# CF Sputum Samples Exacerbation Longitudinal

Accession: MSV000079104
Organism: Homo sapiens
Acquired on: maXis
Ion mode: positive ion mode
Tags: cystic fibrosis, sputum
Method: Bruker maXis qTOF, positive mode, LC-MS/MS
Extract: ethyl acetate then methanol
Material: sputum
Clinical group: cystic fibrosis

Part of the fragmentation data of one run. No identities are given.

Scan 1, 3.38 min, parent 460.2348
118.087 39
121.086 22
129.103 55
130.067 63
153.045 21
159.092 37
173.094 29
187.109 33
197.130 39
215.141 27
228.135 27
233.116 100
242.184 33
260.195 29
330.188 43
330.682 23
368.195 23
379.880 23
381.193 24
389.750 22
391.213 22
393.689 23
398.715 23
403.107 29
414.250 23
426.175 24
427.927 21
447.698 24

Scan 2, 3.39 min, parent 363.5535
110.026 80
110.072 83
136.080 90
152.148 65
166.082 56
172.107 53
173.129 52
214.131 51
215.081 70
230.930 53
251.915 55
255.110 55
257.095 77
271.044 55
284.135 53
299.702 55
300.895 73
302.136 51
310.916 92
312.877 60
325.154 69
327.212 52
336.223 98
336.721 88
338.915 100
339.901 56
347.907 60
356.234 55

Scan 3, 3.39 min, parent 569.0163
120.080 76
129.106 82
187.147 61
189.090 53
199.185 74
215.142 89
217.154 52
228.180 51
229.156 68
233.164 68
276.113 60
332.165 53
365.398 53
371.694 63
372.892 53
406.819 55
429.766 53
442.479 56
465.833 55
472.783 54
487.272 100
490.167 55
498.995 73
500.772 52
501.708 52
509.534 55
509.795 55
519.992 56

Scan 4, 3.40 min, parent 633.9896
188.072 78
205.100 100
206.104 42
219.112 26
249.140 26
272.142 26
297.154 26
316.114 29
331.222 26
341.136 27
343.205 25
352.679 29
414.223 27
435.981 31
440.747 31
443.350 29
458.811 26
480.268 27
483.107 28
488.696 25
488.859 27
493.698 26
494.654 25
496.254 32
512.941 28
553.808 26
591.352 30
615.309 31

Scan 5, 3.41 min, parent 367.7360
110.072 49
115.089 26
120.080 49
132.107 26
136.033 31
157.134 73
162.105 26
166.061 38
185.129 47
209.104 74
225.195 32
235.121 100
235.165 26
236.126 44
237.101 31
242.751 25
270.199 35
277.157 34
288.189 25
306.103 28
306.156 33
322.186 38
324.100 27
342.652 26
342.873 29
342.907 28
351.199 27
360.923 26

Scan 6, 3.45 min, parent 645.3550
120.082 99
121.084 65
127.093 100
173.061 61
205.100 64
276.134 72
307.183 63
318.180 63
355.679 59
356.144 58
369.181 59
375.202 69
382.176 83
384.167 61
388.701 57
407.679 65
416.169 58
424.907 61
487.448 60
508.946 64
515.771 59
529.140 84
554.768 57
598.366 59
609.311 57
625.834 60
640.355 62
645.349 59

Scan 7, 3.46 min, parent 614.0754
136.082 58
188.112 56
190.074 56
257.163 56
300.160 68
302.157 100
338.136 67
375.209 58
380.199 58
388.297 53
434.922 60
440.881 52
457.167 52
488.683 55
498.779 57
502.243 64
503.765 66
510.708 53
513.211 69
521.827 53
525.078 52
529.360 62
537.297 61
539.121 65
548.770 58
568.502 53
600.193 54
612.242 57

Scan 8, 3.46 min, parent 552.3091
120.079 59
128.112 37
129.104 41
136.076 39
154.051 37
228.098 38
263.144 40
332.154 39
368.184 36
372.205 56
373.211 37
393.369 41
395.483 68
424.989 37
431.078 42
442.993 35
467.263 55
476.816 43
480.984 43
498.523 39
509.000 38
519.018 100
519.518 54
519.656 43
522.686 35
527.000 41
528.011 36
550.749 36

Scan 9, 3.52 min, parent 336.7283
112.096 16
130.064 19
132.101 38
133.104 16
146.123 19
150.112 18
157.109 18
204.043 17
228.123 17
234.037 17
248.942 24
254.874 19
267.172 16
270.196 17
271.932 18
272.924 16
276.898 23
278.931 19
294.912 23
295.199 19
298.917 18
299.222 100
300.228 25
302.915 17
310.664 18
312.920 20
314.930 16
327.219 45

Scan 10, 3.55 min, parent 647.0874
120.080 31
136.080 30
171.149 23
183.110 22
203.121 28
203.146 21
204.101 29
227.171 25
230.123 34
231.116 38
326.218 23
347.171 23
356.674 24
393.153 24
483.808 21
492.200 23
496.945 22
505.280 22
513.234 29
515.513 24
528.298 24
530.166 22
539.250 22
585.289 22
613.331 22
625.839 23
644.014 100
645.009 42

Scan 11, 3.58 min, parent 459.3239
130.066 78
136.074 63
141.067 49
166.064 50
166.090 49
167.087 47
187.150 69
215.196 49
233.154 81
234.153 54
240.913 56
242.147 48
247.083 54
249.152 46
269.101 47
289.134 46
289.712 46
322.122 48
343.176 49
352.880 100
359.272 54
363.130 50
386.026 49
393.167 46
395.911 59
398.342 46
401.678 53
434.212 49

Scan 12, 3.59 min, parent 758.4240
97.030 22
129.105 20
135.053 21
157.097 19
185.163 44
187.110 100
200.145 29
202.101 19
229.161 28
288.155 34
339.198 39
365.147 19
402.254 21
415.143 23
512.323 26
548.281 25
560.261 23
602.267 22
608.829 38
622.284 19
644.019 68
645.735 20
658.425 20
666.359 25
701.693 23
704.960 26
724.062 25
725.316 22
